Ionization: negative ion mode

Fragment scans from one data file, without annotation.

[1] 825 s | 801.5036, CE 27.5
m/z, rel. int.
303.2330, 100
61.9883, 91
255.2331, 88
259.2433, 12
439.1025, 9
314.7785, 8
78.9590, 8
279.2321, 8
438.2475, 8
525.2324, 8
122.8989, 8
68.9833, 7
65.8933, 7
307.2646, 5

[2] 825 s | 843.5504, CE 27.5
m/z, rel. int.
61.9883, 100

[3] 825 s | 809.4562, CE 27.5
m/z, rel. int.
61.9883, 100
255.2327, 7
78.9591, 5
152.9959, 3

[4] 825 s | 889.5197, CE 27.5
m/z, rel. int.
61.9883, 100
255.2332, 5
78.9590, 4
122.9852, 3
152.9957, 3

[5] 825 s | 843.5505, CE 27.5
m/z, rel. int.
61.9883, 100

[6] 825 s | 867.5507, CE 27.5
m/z, rel. int.
61.9883, 100
87.0087, 3

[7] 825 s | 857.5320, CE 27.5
m/z, rel. int.
61.9883, 100
75.0087, 10
255.2329, 5
78.9590, 3

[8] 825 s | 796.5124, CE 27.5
m/z, rel. int.
61.9883, 100
255.2329, 34
303.2330, 18
78.9590, 15
152.9958, 8
256.2361, 5

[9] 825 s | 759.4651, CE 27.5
m/z, rel. int.
61.9883, 100
255.2327, 43
152.9959, 31
256.2362, 28
78.9590, 24
68.9409, 7
304.2365, 5
303.2336, 5
72.9931, 5
392.2281, 5
391.2282, 4

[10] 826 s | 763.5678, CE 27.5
m/z, rel. int.
61.9883, 100
303.2329, 24
281.2484, 21
255.2330, 20
78.9590, 8
329.2487, 6
152.9958, 3
256.2362, 3
161.0970, 3

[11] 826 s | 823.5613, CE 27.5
m/z, rel. int.
61.9883, 100
255.2328, 33
303.2322, 16
78.9590, 14
152.9961, 8

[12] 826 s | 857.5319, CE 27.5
m/z, rel. int.
61.9883, 100
75.0087, 9
255.2324, 4

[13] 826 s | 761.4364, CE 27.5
m/z, rel. int.
61.9883, 100
255.2329, 9
78.9591, 5
152.9960, 3

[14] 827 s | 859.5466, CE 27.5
m/z, rel. int.
61.9883, 100
255.2332, 5

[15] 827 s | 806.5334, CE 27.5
m/z, rel. int.
61.9882, 100
255.2330, 62
303.2330, 55
281.2486, 31
78.9591, 24
152.9958, 14

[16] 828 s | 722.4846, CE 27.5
m/z, rel. int.
61.9883, 100
255.2328, 29
78.9590, 17
152.9959, 13
72.9930, 12
303.2320, 10
256.2363, 7
122.9854, 7
281.2484, 7
304.2364, 6
99.0088, 4
103.0036, 4
75.0087, 4
88.9879, 4

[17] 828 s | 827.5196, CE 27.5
m/z, rel. int.
303.2329, 100
281.2483, 76
61.9882, 74
255.2328, 57
256.2361, 22
304.2357, 22
329.2488, 21
78.9590, 19
259.2435, 13
196.0386, 11
140.0115, 11
556.6883, 9
93.8974, 8
122.9852, 6

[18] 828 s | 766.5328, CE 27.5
m/z, rel. int.
61.9883, 100
303.2328, 69
255.2328, 61
304.2367, 31
78.9590, 25
281.2488, 23
282.2527, 20
256.2363, 13
305.2390, 11
259.2429, 11
140.0117, 8
152.9956, 8
330.2523, 8
260.2464, 7

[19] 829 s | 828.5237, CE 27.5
m/z, rel. int.
61.9883, 100
255.2329, 32
303.2332, 26
304.2361, 21
78.9590, 15
256.2355, 15
281.2480, 12

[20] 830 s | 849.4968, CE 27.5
m/z, rel. int.
61.9883, 100
255.2331, 11
281.2486, 9
78.9589, 7
303.2329, 6

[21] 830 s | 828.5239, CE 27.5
m/z, rel. int.
61.9883, 100
255.2329, 58
304.2365, 40
303.2336, 35
281.2491, 23
78.9588, 20
256.2362, 18

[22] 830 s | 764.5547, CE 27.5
m/z, rel. int.
303.2328, 100
281.2485, 92
61.9883, 58
255.2332, 48
329.2480, 24
78.9590, 19
140.0116, 13
259.2431, 12
196.0380, 11
303.1985, 5
205.1961, 5
59.0135, 5
285.2584, 4
282.2522, 4

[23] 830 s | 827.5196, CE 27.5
m/z, rel. int.
61.9882, 100
303.2331, 90
281.2484, 44
255.2332, 40
304.2356, 23
256.2362, 21
78.9589, 14
329.2477, 10
259.2431, 9
140.0116, 9
221.8463, 9
820.5875, 8
377.9532, 7
325.9174, 7

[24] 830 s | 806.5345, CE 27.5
m/z, rel. int.
61.9883, 100
255.2330, 48
303.2328, 44
78.9590, 35
281.2484, 35
152.9958, 20

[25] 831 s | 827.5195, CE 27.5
m/z, rel. int.
61.9883, 100
303.2324, 99
281.2479, 77
255.2325, 59
78.9590, 27
304.2365, 23
256.2361, 21
329.2493, 20
140.0123, 10
259.2417, 10
196.0373, 9
609.1487, 9
814.3218, 9
651.9458, 8

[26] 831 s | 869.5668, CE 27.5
m/z, rel. int.
61.9883, 100
87.0087, 7

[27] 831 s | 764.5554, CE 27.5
m/z, rel. int.
303.2331, 100
281.2483, 81
61.9883, 56
255.2327, 37
329.2484, 28
78.9590, 20
259.2436, 12
140.0120, 11
196.0378, 9
304.2333, 5
478.2912, 5
303.1983, 4
205.1963, 4
285.2585, 4

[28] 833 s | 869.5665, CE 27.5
m/z, rel. int.
61.9883, 100
87.0087, 5

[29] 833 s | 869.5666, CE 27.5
m/z, rel. int.
61.9883, 100
87.0088, 9

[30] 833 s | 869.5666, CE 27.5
m/z, rel. int.
61.9883, 100
87.0088, 5
